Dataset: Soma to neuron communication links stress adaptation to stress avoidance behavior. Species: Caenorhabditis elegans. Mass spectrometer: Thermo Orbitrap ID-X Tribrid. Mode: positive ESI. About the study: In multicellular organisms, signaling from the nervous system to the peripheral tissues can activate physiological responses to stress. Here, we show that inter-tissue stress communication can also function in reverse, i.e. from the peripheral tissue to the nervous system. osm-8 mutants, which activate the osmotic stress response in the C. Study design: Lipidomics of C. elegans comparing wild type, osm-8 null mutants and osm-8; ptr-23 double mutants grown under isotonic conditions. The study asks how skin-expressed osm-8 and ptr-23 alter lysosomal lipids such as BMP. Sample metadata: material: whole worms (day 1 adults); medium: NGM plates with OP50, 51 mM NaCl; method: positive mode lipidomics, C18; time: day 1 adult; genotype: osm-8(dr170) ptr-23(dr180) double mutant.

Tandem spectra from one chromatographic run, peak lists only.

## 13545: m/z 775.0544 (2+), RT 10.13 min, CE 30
|m/z|rel. int.|
|:-:|:-:|
|184.0733|100|
|621.4918|16|
|527.3854|16|
|1379.2275|13|

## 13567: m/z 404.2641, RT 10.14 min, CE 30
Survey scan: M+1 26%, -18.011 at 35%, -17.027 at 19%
|m/z|rel. int.|
|:-:|:-:|
|88.1115|100|
|384.5304|89|
|110.4554|86|
|152.9993|85|

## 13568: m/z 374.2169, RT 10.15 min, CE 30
|m/z|rel. int.|
|:-:|:-:|
|169.0863|100|
|58.1961|97|
|224.7259|94|
|61.9054|90|
|293.1890|88|
|77.5572|84|

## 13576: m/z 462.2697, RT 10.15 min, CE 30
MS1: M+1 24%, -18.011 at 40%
|m/z|rel. int.|
|:-:|:-:|
|70.2436|100|
|70.0138|95|
|88.4170|92|
|59.9772|90|

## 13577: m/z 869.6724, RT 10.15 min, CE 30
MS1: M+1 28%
|m/z|rel. int.|
|:-:|:-:|
|184.0737|100|
|536.6642|45|
|653.3441|43|
|147.1672|38|

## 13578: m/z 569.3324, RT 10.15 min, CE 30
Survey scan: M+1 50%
|m/z|rel. int.|
|:-:|:-:|
|405.1404|100|
|323.0605|78|
|389.1461|60|
|307.0678|41|
|487.2239|37|
|240.9839|27|
|325.0749|25|
|340.8788|23|
|567.4606|21|

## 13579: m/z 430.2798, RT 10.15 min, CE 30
|m/z|rel. int.|
|:-:|:-:|
|59.9004|100|
|113.4999|99|
|103.4223|97|
|60.2483|92|
|219.9232|92|
|99.5654|92|
|79.8286|90|
|106.7979|88|
|66.7373|85|
|57.0003|82|

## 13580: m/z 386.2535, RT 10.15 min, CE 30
|m/z|rel. int.|
|:-:|:-:|
|193.0836|100|
|207.8479|91|
|264.9982|91|
|267.0230|88|

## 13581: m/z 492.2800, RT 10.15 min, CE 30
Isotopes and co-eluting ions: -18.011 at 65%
|m/z|rel. int.|
|:-:|:-:|
|72.0057|100|
|78.7088|78|
|104.4258|73|
|208.5625|70|
|73.0814|68|
|72.8705|66|
|222.3177|65|

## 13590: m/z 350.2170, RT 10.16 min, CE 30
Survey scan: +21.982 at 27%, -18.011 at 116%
|m/z|rel. int.|
|:-:|:-:|
|70.6927|100|
|151.9756|89|

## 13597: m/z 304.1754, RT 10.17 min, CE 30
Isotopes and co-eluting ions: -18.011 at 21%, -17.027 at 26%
|m/z|rel. int.|
|:-:|:-:|
|238.7606|100|
|270.4695|86|
|70.0771|78|

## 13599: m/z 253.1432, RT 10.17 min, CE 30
|m/z|rel. int.|
|:-:|:-:|
|72.6818|100|
|84.3363|99|
|168.9159|97|
|53.4610|93|
|63.3801|92|
|109.1012|91|
|127.8270|88|
